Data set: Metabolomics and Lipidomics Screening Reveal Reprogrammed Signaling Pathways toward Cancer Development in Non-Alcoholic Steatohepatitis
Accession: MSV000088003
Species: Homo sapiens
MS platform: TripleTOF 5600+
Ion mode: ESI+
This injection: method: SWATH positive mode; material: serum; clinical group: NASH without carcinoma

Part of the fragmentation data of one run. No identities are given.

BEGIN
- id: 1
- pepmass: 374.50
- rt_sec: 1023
mz[365.285]=100.0
mz[149.022]=78.6
mz[354.288]=70.5
mz[103.076]=50.2
mz[372.309]=49.4
mz[175.134]=40.2
mz[59.050]=34.0
mz[173.153]=25.8
mz[192.137]=23.1
mz[357.281]=23.0
mz[147.067]=20.3
mz[355.276]=19.5
mz[355.077]=19.5
mz[365.144]=19.2
mz[319.259]=19.1
mz[356.266]=18.9
mz[367.183]=18.4
mz[129.054]=17.7
mz[112.898]=17.7
mz[359.225]=17.4
mz[57.070]=17.3
mz[259.182]=16.6
mz[105.068]=15.9
mz[368.239]=15.5
mz[151.092]=15.5
mz[351.915]=15.2
mz[366.289]=14.2
mz[241.207]=13.8
END

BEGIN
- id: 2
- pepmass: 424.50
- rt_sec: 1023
mz[355.262]=100.0
mz[408.309]=88.2
mz[357.280]=84.1
mz[373.278]=46.9
mz[337.254]=38.2
mz[422.334]=32.6
mz[403.244]=30.2
mz[356.268]=26.8
mz[369.284]=23.5
mz[410.326]=21.3
mz[387.290]=20.3
mz[395.296]=20.1
mz[409.319]=20.0
mz[358.285]=19.2
mz[295.101]=17.0
mz[411.330]=16.0
mz[401.233]=14.6
mz[375.293]=14.1
mz[374.283]=13.7
mz[339.268]=13.0
mz[409.187]=12.6
mz[406.244]=12.5
mz[341.016]=12.3
mz[415.146]=12.1
mz[420.318]=11.9
mz[413.322]=11.4
mz[414.315]=11.3
mz[415.269]=10.9
END

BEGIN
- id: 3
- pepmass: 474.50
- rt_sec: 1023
mz[395.296]=100.0
mz[468.347]=81.2
mz[413.305]=69.8
mz[466.350]=62.1
mz[396.296]=41.3
mz[184.074]=38.4
mz[337.274]=26.3
mz[313.274]=26.2
mz[414.308]=21.0
mz[341.022]=18.5
mz[469.344]=17.5
mz[104.107]=16.9
mz[471.300]=16.1
mz[467.363]=15.9
mz[445.119]=15.4
mz[460.290]=12.9
mz[429.090]=12.6
mz[221.087]=11.8
mz[454.293]=9.5
mz[431.311]=9.4
mz[446.120]=9.2
mz[461.264]=9.1
mz[457.255]=8.3
mz[343.018]=8.0
mz[227.179]=7.9
mz[314.283]=7.9
mz[147.066]=7.9
mz[342.015]=7.1
END

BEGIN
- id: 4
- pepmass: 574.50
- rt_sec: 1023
mz[558.295]=100.0
mz[559.299]=67.0
mz[499.222]=49.1
mz[560.298]=36.0
mz[104.106]=25.0
mz[568.339]=24.0
mz[523.220]=20.6
mz[500.225]=19.5
mz[566.323]=18.0
mz[520.340]=13.3
mz[561.300]=11.3
mz[569.343]=11.3
mz[501.225]=9.6
mz[524.223]=8.8
mz[184.073]=8.7
mz[507.247]=8.6
mz[567.326]=6.8
mz[570.350]=6.1
mz[521.343]=4.2
mz[525.221]=4.1
mz[86.095]=4.0
END

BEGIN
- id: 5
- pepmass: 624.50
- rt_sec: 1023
mz[558.292]=100.0
mz[616.174]=76.5
mz[544.336]=48.1
mz[610.185]=45.1
mz[606.291]=31.0
mz[611.179]=30.6
mz[355.072]=29.7
mz[617.173]=29.5
mz[559.295]=27.6
mz[612.176]=27.1
mz[542.316]=24.5
mz[560.296]=17.0
mz[499.223]=14.3
mz[356.067]=13.3
mz[614.183]=13.3
mz[607.291]=13.2
mz[608.304]=12.9
mz[545.334]=12.0
mz[617.250]=10.3
mz[483.252]=9.8
mz[566.325]=9.2
mz[616.359]=9.2
mz[582.294]=9.0
mz[104.108]=9.0
mz[609.309]=8.8
mz[557.160]=8.8
mz[520.331]=8.7
mz[221.084]=8.5
END

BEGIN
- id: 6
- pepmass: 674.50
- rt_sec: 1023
mz[558.298]=100.0
mz[582.295]=89.1
mz[616.176]=63.6
mz[559.307]=29.2
mz[583.305]=27.0
mz[542.329]=27.0
mz[560.300]=24.3
mz[617.182]=24.0
mz[429.094]=22.1
mz[656.243]=21.6
mz[341.018]=16.5
mz[184.076]=15.4
mz[499.218]=14.3
mz[520.340]=14.2
mz[654.136]=13.3
mz[584.296]=12.9
mz[652.347]=12.5
mz[667.370]=12.2
mz[658.216]=12.2
mz[659.268]=11.4
mz[523.229]=11.2
mz[657.227]=11.1
mz[566.327]=10.9
mz[661.169]=10.7
mz[431.096]=9.6
mz[525.222]=9.5
mz[657.353]=9.5
mz[655.328]=9.5
END

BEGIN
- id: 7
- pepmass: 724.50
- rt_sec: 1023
mz[703.579]=100.0
mz[184.075]=64.7
mz[558.299]=62.8
mz[704.577]=50.5
mz[582.299]=25.2
mz[559.297]=20.3
mz[705.587]=14.7
mz[583.308]=14.1
mz[499.225]=10.6
mz[706.160]=9.5
mz[560.312]=8.3
mz[719.465]=8.3
mz[701.181]=7.3
mz[523.236]=7.1
mz[707.165]=6.9
mz[542.321]=6.8
mz[682.465]=6.2
mz[716.446]=5.9
mz[302.306]=5.1
mz[673.140]=4.9
mz[712.446]=4.9
mz[616.238]=4.7
mz[227.204]=4.7
mz[703.384]=4.6
mz[718.486]=4.5
mz[561.307]=4.3
mz[708.172]=4.2
mz[584.300]=3.8
END

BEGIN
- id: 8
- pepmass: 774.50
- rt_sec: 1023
mz[558.292]=100.0
mz[760.579]=62.1
mz[184.073]=50.9
mz[559.296]=29.8
mz[761.584]=28.4
mz[582.291]=19.8
mz[758.563]=18.9
mz[759.206]=16.8
mz[758.215]=16.5
mz[767.445]=14.3
mz[499.213]=14.0
mz[762.538]=13.7
mz[756.258]=13.5
mz[761.229]=13.3
mz[760.212]=13.3
mz[752.604]=12.5
mz[560.298]=12.3
mz[583.297]=11.3
mz[566.321]=11.2
mz[758.268]=10.8
mz[756.564]=10.7
mz[542.332]=10.6
mz[757.567]=10.0
mz[302.306]=9.5
mz[768.577]=8.7
mz[755.430]=8.6
mz[616.180]=8.4
mz[766.107]=7.9
END

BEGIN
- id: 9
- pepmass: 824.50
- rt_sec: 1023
mz[558.295]=100.0
mz[806.561]=46.7
mz[559.297]=31.7
mz[520.335]=26.6
mz[184.073]=23.9
mz[582.290]=22.0
mz[542.320]=17.9
mz[807.568]=15.1
mz[560.299]=14.8
mz[544.337]=14.6
mz[499.218]=14.5
mz[810.580]=13.7
mz[812.566]=13.7
mz[583.300]=13.6
mz[808.594]=13.3
mz[521.337]=11.5
mz[811.620]=10.9
mz[820.481]=8.9
mz[812.619]=8.6
mz[543.327]=7.8
mz[819.473]=7.5
mz[809.583]=6.8
mz[800.545]=6.7
mz[500.222]=6.4
mz[656.222]=6.1
mz[805.429]=6.1
mz[807.616]=5.8
mz[523.218]=5.8
END

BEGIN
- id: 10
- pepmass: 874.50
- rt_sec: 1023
mz[558.294]=100.0
mz[582.297]=42.6
mz[559.295]=31.2
mz[542.316]=24.8
mz[560.300]=15.5
mz[583.286]=10.1
mz[566.322]=9.2
mz[499.225]=7.8
mz[543.323]=7.5
mz[871.513]=7.3
mz[854.020]=6.9
mz[855.547]=6.6
mz[862.465]=6.6
mz[561.302]=6.1
mz[600.488]=5.8
mz[861.414]=5.5
mz[523.220]=5.0
mz[616.179]=4.5
mz[866.053]=4.4
mz[863.450]=4.4
mz[858.482]=4.4
mz[851.452]=4.4
mz[852.609]=4.4
mz[584.298]=4.1
mz[859.460]=3.9
mz[859.560]=3.9
mz[852.278]=3.8
mz[617.225]=3.7
END

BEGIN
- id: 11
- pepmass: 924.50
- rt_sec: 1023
mz[558.299]=100.0
mz[559.302]=29.4
mz[582.298]=28.2
mz[542.326]=18.1
mz[520.348]=14.4
mz[584.300]=12.9
mz[560.298]=11.5
mz[499.226]=10.8
mz[922.003]=10.7
mz[914.001]=10.2
mz[566.328]=9.9
mz[583.301]=7.9
mz[543.332]=7.4
mz[915.990]=7.3
mz[922.649]=6.8
mz[908.284]=6.5
mz[911.445]=6.2
mz[905.418]=6.2
mz[902.025]=6.2
mz[912.487]=5.7
mz[914.245]=5.5
mz[920.958]=5.2
mz[918.046]=5.2
mz[524.230]=5.1
mz[521.346]=4.7
mz[908.467]=4.7
mz[918.570]=4.2
mz[916.529]=4.2
END

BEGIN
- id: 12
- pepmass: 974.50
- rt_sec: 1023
mz[558.296]=100.0
mz[542.319]=46.9
mz[582.291]=41.0
mz[559.299]=39.4
mz[520.342]=28.8
mz[560.297]=15.0
mz[544.336]=13.7
mz[521.343]=13.4
mz[543.320]=12.1
mz[583.295]=9.7
mz[972.557]=8.9
mz[972.091]=8.9
mz[499.224]=8.7
mz[566.321]=7.9
mz[969.685]=7.1
mz[969.892]=6.4
mz[472.579]=5.7
mz[965.010]=5.6
mz[956.378]=5.6
mz[952.504]=5.6
mz[584.291]=5.5
mz[951.411]=5.3
mz[966.050]=4.9
mz[567.329]=4.9
mz[955.981]=4.9
mz[953.941]=4.6
mz[620.441]=4.3
mz[963.541]=4.3
END
